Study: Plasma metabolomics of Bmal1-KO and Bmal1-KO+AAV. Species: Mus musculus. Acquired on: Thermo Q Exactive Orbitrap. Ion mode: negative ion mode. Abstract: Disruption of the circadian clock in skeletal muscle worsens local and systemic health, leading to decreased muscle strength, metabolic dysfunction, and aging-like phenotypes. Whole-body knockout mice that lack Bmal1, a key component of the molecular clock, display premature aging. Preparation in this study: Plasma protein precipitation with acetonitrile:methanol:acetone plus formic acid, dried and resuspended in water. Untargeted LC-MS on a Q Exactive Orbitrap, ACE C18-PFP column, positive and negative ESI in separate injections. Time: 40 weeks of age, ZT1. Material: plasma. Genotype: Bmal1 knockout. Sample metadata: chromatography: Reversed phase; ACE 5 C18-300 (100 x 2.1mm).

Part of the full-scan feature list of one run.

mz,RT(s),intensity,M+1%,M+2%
397.235,973,1.5e5,26,-
622.408,974,1.6e5,38,12
749.530,978,1.1e5,-,-
748.527,979,2.4e5,-,-
401.290,979,2.0e5,20,-
582.458,979,1.5e5,28,-
375.220,979,9.6e4,23,-
145.050,979,1.2e5,-,-
559.472,979,6.1e5,41,-
581.454,979,3.9e5,-,-
415.207,979,1.9e5,21,-
117.019,980,4.5e5,-,-
486.398,980,2.7e5,36,8
425.162,980,1.5e5,25,-
131.035,980,1.2e5,-,-
309.279,981,3.4e5,24,3
489.277,981,1.4e5,34,9
351.251,985,6.0e5,22,-
397.235,994,2.9e5,28,4
355.264,996,6.7e5,28,4
373.235,1000,2.1e5,25,4
804.569,1001,7.5e5,-,-
367.263,1001,8.2e5,29,4
313.078,1005,1.9e5,27,14
165.040,1005,1.2e5,-,-
714.507,1005,9.6e4,-,-
159.102,1009,1.1e5,-,-
157.011,1010,3.9e5,6,-
117.055,1012,1.3e5,-,-
898.577,1012,1.2e5,-,-
894.546,1013,1.5e5,-,-
305.248,1015,2.6e5,20,-
331.264,1015,7.0e5,25,3
399.251,1015,1.3e5,27,-
103.040,1016,1.4e5,-,-
800.544,1016,3.2e5,52,-
805.575,1016,2.8e5,-,-
180.973,1016,1.5e5,-,-
145.087,1016,1.6e5,-,-
131.071,1018,1.5e5,-,-
146.923,1018,1.0e5,-,-
173.118,1018,2.6e5,-,-
832.598,1019,2.9e5,25,-
99.925,1019,1.3e5,-,-
100.933,1019,1.9e5,-,-
117.928,1019,1.8e5,-,-
115.920,1019,4.4e5,12,-
144.923,1019,3.9e5,-,-
75.008,1019,1.1e5,-,-
173.926,1020,1.1e5,-,-
90.009,1021,5.3e5,-,-
83.024,1021,3.9e5,3,-
120.020,1021,3.1e5,4,-
80.001,1021,2.4e5,4,-
116.025,1021,2.2e5,7,-
118.004,1021,1.8e5,6,-
89.014,1021,1.7e5,7,-
93.009,1021,1.7e5,4,-
92.025,1021,1.5e5,5,-
122.036,1021,1.3e5,5,5
103.017,1021,1.2e5,6,2
106.041,1021,1.2e5,5,-
108.020,1021,1.1e5,4,-
73.016,1027,2.9e5,-,-
93.034,1030,1.1e5,-,-
86.000,1035,1.9e5,5,-
